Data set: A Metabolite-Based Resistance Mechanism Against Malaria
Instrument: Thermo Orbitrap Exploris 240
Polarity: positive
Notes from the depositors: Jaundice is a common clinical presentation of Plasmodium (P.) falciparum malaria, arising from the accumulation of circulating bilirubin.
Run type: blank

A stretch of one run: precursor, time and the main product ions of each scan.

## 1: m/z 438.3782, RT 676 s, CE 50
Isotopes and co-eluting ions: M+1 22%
strong (>30%): 73.0059 99.9281 151.8855

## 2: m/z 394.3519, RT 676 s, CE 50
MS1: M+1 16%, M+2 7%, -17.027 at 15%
strong (>30%): 52.3823 57.4914 70.2991 84.2935 121.4401 149.8775 151.4167 234.2438 314.9497

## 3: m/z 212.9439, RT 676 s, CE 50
strong (>30%): 52.0092 55.0736 62.2057 73.0247 73.1627 80.3357

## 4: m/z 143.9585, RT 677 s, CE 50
strong (>30%): 72.0807
medium (5-30%): 40.4014 48.8152 98.0606 117.4661 128.7483 140.6144

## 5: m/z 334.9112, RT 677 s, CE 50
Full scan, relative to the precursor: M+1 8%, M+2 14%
strong (>30%): 66.3523 94.2396 94.2901 110.7891 235.5141

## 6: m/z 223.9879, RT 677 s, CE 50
strong (>30%): 54.0136 91.3966 126.9987

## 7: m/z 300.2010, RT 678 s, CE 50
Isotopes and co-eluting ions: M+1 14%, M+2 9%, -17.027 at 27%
strong (>30%): 60.7013 75.4879 89.0598 100.1373 135.4368 198.9818 243.4030

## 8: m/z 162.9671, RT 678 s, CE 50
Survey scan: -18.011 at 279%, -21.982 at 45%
strong (>30%): 53.6432 89.4758 107.3426

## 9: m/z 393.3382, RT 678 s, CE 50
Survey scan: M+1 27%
strong (>30%): 322.2541
medium (5-30%): 110.0511 124.9850 381.6714

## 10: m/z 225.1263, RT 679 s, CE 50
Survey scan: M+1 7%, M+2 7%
strong (>30%): 58.0652 168.0690 202.1147 225.1249

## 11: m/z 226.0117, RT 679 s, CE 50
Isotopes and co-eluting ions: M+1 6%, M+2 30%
strong (>30%): 54.3493 60.7603 97.0864 107.9492 137.8208

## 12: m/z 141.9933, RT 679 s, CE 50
strong (>30%): 45.9809 118.9676

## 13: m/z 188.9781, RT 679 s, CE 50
strong (>30%): 49.9140 128.1659 138.0131 157.8170

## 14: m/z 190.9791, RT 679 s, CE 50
strong (>30%): 107.0047 108.9590 157.1430 161.0390

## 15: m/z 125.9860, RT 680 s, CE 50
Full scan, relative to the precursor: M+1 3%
strong (>30%): 43.2715 44.4826 50.4022 56.3482 77.7548 84.9596 112.2595

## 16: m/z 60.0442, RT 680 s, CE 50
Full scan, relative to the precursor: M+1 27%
strong (>30%): 43.0178 60.0443
weak (<5%): 42.0338

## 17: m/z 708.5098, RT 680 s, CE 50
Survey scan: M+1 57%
strong (>30%): 94.0271 174.8602 327.0765 383.1396 495.2636 551.3228

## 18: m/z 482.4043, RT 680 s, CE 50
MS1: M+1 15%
strong (>30%): 65.1031 66.5330 119.8396

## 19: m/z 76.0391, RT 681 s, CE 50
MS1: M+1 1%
strong (>30%): 64.3872 64.4969 74.0816 76.0393

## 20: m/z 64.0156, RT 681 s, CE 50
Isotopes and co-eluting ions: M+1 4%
strong (>30%): 40.4302 44.9034 45.2367 49.3575 50.9730 51.1416 51.8186 53.6267 54.9919 56.5005 57.2366 57.4827 58.2511 61.7004

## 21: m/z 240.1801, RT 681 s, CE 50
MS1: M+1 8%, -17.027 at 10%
strong (>30%): 135.8288 142.6292

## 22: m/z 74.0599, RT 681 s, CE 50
strong (>30%): 46.0651
medium (5-30%): 74.0600

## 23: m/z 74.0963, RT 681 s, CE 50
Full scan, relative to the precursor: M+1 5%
strong (>30%): 74.0963
medium (5-30%): 46.0650

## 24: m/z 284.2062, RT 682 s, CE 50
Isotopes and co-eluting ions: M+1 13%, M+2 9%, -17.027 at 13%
strong (>30%): 59.3378 63.4749 72.5415 80.7058 85.0916 109.9331 135.2252 153.4253 187.4693 211.3385

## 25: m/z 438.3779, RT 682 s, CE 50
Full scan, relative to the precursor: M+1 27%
strong (>30%): 51.7005 86.1258 125.7855 153.6415 184.1585 216.3095

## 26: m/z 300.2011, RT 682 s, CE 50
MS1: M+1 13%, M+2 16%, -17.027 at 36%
strong (>30%): 56.1955 70.8464 87.7783 88.0257 95.1434 144.2808 203.5295

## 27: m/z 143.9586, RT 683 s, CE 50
strong (>30%): 72.0808
medium (5-30%): 60.4582 85.7887 92.3537 106.7658

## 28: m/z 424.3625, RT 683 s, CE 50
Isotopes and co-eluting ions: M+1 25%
strong (>30%): 147.8413 178.1396 322.9984

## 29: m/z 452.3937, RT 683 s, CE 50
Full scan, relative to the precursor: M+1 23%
strong (>30%): 58.3843 62.6110 66.4647 69.3916 95.9733 162.8506 196.5719 264.4380

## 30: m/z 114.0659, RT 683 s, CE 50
strong (>30%): 44.0494 72.0808 114.0660

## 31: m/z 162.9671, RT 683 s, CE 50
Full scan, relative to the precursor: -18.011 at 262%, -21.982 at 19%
strong (>30%): 42.1736 44.9846 45.4341 47.4313 61.2794 62.0875 134.8066

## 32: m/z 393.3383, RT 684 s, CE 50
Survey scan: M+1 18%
strong (>30%): 322.2539
medium (5-30%): 63.0541 80.0158 351.8778

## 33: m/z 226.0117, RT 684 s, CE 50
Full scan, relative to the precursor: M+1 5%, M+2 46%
strong (>30%): 62.6180 90.9616 94.3526 142.6451 169.8982 189.8986

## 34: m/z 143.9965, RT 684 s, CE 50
strong (>30%): 58.3315 65.6257 65.8700 72.0808 96.6936

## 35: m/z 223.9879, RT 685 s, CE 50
strong (>30%): 53.8785 56.3999 59.6820 116.0322 121.7277 167.4177 204.2884

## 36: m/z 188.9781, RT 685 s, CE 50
strong (>30%): 52.5189 72.7542 124.5824 169.9471

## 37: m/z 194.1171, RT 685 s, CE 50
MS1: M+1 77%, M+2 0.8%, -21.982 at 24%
strong (>30%): 58.0651 135.0440 194.1180
medium (5-30%): 107.0494

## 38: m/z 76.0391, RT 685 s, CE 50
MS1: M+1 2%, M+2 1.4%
strong (>30%): 68.0650 76.0394

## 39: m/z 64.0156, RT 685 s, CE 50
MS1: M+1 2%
strong (>30%): 40.9027 45.4122 47.1967 50.0028 53.0207 55.0012 55.0255 56.5908 57.1474 57.2099 57.6362 61.1198 61.5352 61.8869

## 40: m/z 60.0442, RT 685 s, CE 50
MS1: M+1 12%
strong (>30%): 43.0178 60.0443
weak (<5%): 42.0337

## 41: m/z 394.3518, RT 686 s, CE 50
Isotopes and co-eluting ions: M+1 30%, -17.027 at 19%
strong (>30%): 53.3902 55.0440 63.3911 66.6623 94.2603 112.5056 323.2577 330.1995

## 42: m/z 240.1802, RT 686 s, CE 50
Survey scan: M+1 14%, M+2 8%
strong (>30%): 52.9098 121.9524 137.0027 166.9759 200.8439

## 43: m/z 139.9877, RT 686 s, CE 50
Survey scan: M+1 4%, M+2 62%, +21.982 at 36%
strong (>30%): 57.9348 116.9721 139.9883
medium (5-30%): 52.8939

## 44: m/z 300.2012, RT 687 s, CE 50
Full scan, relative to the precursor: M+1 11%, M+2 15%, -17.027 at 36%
strong (>30%): 53.1497 65.3087 179.9368

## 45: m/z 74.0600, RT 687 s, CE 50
strong (>30%): 46.0650
medium (5-30%): 74.0599

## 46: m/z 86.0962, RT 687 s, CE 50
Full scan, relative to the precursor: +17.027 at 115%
strong (>30%): 86.0964

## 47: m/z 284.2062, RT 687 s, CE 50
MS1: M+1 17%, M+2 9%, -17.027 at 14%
strong (>30%): 76.1895 77.9952 143.1281 150.6616 214.3507

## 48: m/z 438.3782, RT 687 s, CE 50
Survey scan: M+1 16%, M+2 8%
strong (>30%): 88.7508 92.7252 122.2092 160.5183 415.3079

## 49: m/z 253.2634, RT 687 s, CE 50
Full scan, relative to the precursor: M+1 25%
strong (>30%): 190.8625 253.2640
medium (5-30%): 55.4076 55.6156 76.0168

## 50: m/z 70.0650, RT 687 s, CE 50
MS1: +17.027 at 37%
strong (>30%): 45.4207 70.0652

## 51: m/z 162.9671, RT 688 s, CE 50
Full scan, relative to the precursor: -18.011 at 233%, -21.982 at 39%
strong (>30%): 46.4565 59.1379 62.3560 82.1496

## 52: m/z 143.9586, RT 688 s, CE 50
strong (>30%): 72.0808
medium (5-30%): 47.0868

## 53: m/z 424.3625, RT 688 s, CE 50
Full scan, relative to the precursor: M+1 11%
strong (>30%): 62.8448 74.7539 94.2464 196.9931 211.4223

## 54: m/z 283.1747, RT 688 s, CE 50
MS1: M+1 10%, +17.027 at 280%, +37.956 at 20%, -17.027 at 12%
strong (>30%): 54.9598 63.9303 82.9633 89.0595 118.0797

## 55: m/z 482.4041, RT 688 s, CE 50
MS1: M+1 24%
strong (>30%): 54.3872 63.1846 67.0242 73.0428 75.2151 75.4015 142.6427 203.1284 215.3841

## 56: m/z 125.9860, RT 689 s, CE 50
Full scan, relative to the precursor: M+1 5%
strong (>30%): 69.2449 84.3827 84.9593

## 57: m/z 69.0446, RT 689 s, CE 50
strong (>30%): 69.0448
medium (5-30%): 61.4938

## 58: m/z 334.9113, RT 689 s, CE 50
strong (>30%): 80.6774 120.7949

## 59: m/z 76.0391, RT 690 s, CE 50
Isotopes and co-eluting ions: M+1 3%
strong (>30%): 50.8057 61.8414 76.0396

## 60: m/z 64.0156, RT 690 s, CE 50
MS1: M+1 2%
strong (>30%): 40.9604 42.5664 42.9121 44.1884 44.7289 47.3625 47.7043 50.9397 51.7782 54.5856 54.7000 55.5059 56.4398 58.6502

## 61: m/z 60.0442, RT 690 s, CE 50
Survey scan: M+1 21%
strong (>30%): 43.0178 60.0443
weak (<5%): 42.0338

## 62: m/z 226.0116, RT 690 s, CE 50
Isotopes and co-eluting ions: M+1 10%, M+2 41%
strong (>30%): 70.3594 78.0883 78.3881 83.6751 109.5565

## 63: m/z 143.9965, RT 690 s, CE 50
strong (>30%): 72.0809
medium (5-30%): 45.5849 45.6671 135.7281

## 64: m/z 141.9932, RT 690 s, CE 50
strong (>30%): 59.9406 118.9670 134.8926

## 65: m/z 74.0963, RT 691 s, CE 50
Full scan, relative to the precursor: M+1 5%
strong (>30%): 74.0964
medium (5-30%): 46.0651

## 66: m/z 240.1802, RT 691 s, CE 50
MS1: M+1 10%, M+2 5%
strong (>30%): 52.0267 79.1977 88.1300 105.5063 119.9642 173.8508

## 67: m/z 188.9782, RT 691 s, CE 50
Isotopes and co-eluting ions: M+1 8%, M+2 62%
strong (>30%): 43.1474 43.5841 59.1828 75.0555 82.5489

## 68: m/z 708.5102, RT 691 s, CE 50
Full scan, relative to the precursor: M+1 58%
strong (>30%): 202.2482 327.0778 405.4888 439.2018 495.2672

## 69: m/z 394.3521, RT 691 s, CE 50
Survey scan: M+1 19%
strong (>30%): 55.9578 65.5356 156.6477

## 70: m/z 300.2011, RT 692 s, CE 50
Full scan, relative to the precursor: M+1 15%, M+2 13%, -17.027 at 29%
strong (>30%): 55.3781 58.3608 89.0595 113.6709 122.3282 158.6994

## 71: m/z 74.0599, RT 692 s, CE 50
strong (>30%): 46.0651
medium (5-30%): 74.0600

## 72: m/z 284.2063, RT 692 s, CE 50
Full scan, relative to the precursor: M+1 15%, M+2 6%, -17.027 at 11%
strong (>30%): 58.5311 75.8523 79.6750 101.2715 188.5615

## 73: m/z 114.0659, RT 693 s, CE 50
strong (>30%): 44.0494 114.0658
medium (5-30%): 70.0652 72.0809

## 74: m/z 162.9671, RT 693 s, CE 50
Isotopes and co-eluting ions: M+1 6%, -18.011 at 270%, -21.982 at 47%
strong (>30%): 42.0936 50.5261 74.3265 138.1147

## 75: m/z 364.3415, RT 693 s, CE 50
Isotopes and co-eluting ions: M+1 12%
strong (>30%): 84.9939 180.8525 213.5610 260.1061

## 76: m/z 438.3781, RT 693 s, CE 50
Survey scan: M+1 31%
strong (>30%): 53.2187 66.4908 82.5810 92.1259 92.3571 177.0434 352.5616 369.6400

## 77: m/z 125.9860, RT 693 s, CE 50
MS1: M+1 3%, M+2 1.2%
strong (>30%): 65.0476 84.9599

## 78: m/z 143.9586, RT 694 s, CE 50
strong (>30%): 54.5888 72.0809
medium (5-30%): 74.7156

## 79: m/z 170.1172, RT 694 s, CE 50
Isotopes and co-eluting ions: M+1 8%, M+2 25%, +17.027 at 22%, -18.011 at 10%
strong (>30%): 127.7435

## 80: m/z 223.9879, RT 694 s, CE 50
strong (>30%): 61.6422 64.2065 107.6397 145.8121 154.8549 159.9953

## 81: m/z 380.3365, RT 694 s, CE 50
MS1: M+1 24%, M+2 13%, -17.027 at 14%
strong (>30%): 80.9617 112.6030 118.6067 219.9716 235.2972 371.6413

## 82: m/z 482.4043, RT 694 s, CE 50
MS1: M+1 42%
strong (>30%): 52.7163 59.9208 339.9071

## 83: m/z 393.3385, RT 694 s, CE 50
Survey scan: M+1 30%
strong (>30%): 322.2523
medium (5-30%): 85.4262 130.8922 141.4486 165.5490 246.6197

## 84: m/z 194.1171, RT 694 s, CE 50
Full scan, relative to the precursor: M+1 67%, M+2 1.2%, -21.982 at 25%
strong (>30%): 135.0439 194.1180
medium (5-30%): 58.0653 107.0491 108.9919

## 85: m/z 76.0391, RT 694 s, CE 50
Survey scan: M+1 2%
strong (>30%): 42.1230 68.1063 76.0393

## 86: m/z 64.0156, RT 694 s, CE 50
strong (>30%): 40.5265 41.5960 44.3577 44.6249 47.2036 48.0861 50.5445 53.8103 54.6257 55.0842 58.8257 61.1409 61.3371 61.8568

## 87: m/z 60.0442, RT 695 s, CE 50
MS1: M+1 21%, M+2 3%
strong (>30%): 43.0178 60.0443
weak (<5%): 42.0337

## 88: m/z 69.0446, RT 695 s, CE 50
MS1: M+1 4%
strong (>30%): 69.0447
medium (5-30%): 40.6990 61.6918

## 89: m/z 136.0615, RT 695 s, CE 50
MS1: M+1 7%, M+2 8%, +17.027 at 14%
strong (>30%): 136.0614
medium (5-30%): 83.6296

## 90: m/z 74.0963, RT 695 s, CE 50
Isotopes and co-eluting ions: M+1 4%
strong (>30%): 74.0963
medium (5-30%): 46.0650

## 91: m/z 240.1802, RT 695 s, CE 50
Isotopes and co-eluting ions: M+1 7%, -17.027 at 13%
strong (>30%): 78.9408 107.1043 110.0333 168.0925
